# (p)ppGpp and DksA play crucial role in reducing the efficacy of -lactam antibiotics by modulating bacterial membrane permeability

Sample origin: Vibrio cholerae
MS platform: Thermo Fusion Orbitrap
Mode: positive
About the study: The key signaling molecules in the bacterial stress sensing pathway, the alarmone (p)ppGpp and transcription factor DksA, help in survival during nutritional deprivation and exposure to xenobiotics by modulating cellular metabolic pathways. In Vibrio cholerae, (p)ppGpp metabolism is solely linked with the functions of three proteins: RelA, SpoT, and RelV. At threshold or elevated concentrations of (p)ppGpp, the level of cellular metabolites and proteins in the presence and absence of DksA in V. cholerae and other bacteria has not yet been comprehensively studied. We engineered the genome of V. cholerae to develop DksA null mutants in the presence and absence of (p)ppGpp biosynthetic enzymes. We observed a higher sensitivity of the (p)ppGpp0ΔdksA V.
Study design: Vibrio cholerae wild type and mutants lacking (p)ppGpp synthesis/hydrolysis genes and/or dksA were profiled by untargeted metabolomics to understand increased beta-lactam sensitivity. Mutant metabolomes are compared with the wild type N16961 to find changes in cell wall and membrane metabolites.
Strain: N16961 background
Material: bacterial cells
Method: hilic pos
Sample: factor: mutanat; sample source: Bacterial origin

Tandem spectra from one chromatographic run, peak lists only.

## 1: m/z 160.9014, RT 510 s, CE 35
ProductMz|Abund
58.8401|17
64.2149|21
68.6446|20
72.0812|100
76.6712|21
77.5929|18
81.1928|17
81.8244|16
84.0811|31
87.8117|18
97.4152|17
98.4565|19
160.9020|50

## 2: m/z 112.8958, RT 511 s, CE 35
ProductMz|Abund
50.9675|33
67.4666|32
67.7755|33
70.0654|100
73.4253|35
80.5031|31
90.4640|30
93.6665|38
96.2024|35
104.6519|36

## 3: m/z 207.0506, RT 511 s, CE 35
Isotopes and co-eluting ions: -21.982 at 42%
ProductMz|Abund
62.0268|60
67.7699|52
70.4790|51
77.8374|54
93.2174|55
116.7395|56
142.2828|59
173.5350|100
174.3362|56
178.9604|54

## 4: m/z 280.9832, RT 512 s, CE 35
ProductMz|Abund
74.0588|21
103.9232|21
112.8961|100
149.9751|29
149.9918|42
150.0079|32
150.0275|26
166.8639|22
207.0511|67
207.1096|23
244.1385|24

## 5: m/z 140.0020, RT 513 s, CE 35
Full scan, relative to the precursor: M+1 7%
ProductMz|Abund
66.9912|46
69.0339|100
113.8802|46

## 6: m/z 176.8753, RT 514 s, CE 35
ProductMz|Abund
60.0560|43
70.0655|76
71.0689|100
91.1171|7
112.0992|7
117.0744|11
176.8760|15

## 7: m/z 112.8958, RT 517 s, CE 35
ProductMz|Abund
70.0656|100
95.0477|12
100.9881|10

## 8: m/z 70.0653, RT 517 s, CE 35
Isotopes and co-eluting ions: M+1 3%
ProductMz|Abund
54.4576|14
70.0656|100

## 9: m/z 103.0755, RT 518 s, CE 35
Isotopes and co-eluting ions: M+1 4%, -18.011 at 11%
ProductMz|Abund
57.0700|52
61.8996|52
67.0545|75
77.0295|66
79.9351|59
85.0651|100
86.0967|90

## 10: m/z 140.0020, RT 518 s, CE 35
ProductMz|Abund
69.0338|100
81.1042|35
130.9077|40

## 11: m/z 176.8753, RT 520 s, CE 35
ProductMz|Abund
60.0559|44
70.0656|75
71.0689|100
87.1193|13
117.0744|16
156.2042|14
176.8757|48

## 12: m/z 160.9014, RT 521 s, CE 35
ProductMz|Abund
57.2138|28
57.8121|30
70.4240|35
72.0809|38
78.4524|32
104.1839|34
127.5044|29
137.3138|28
158.3421|27
160.9019|100
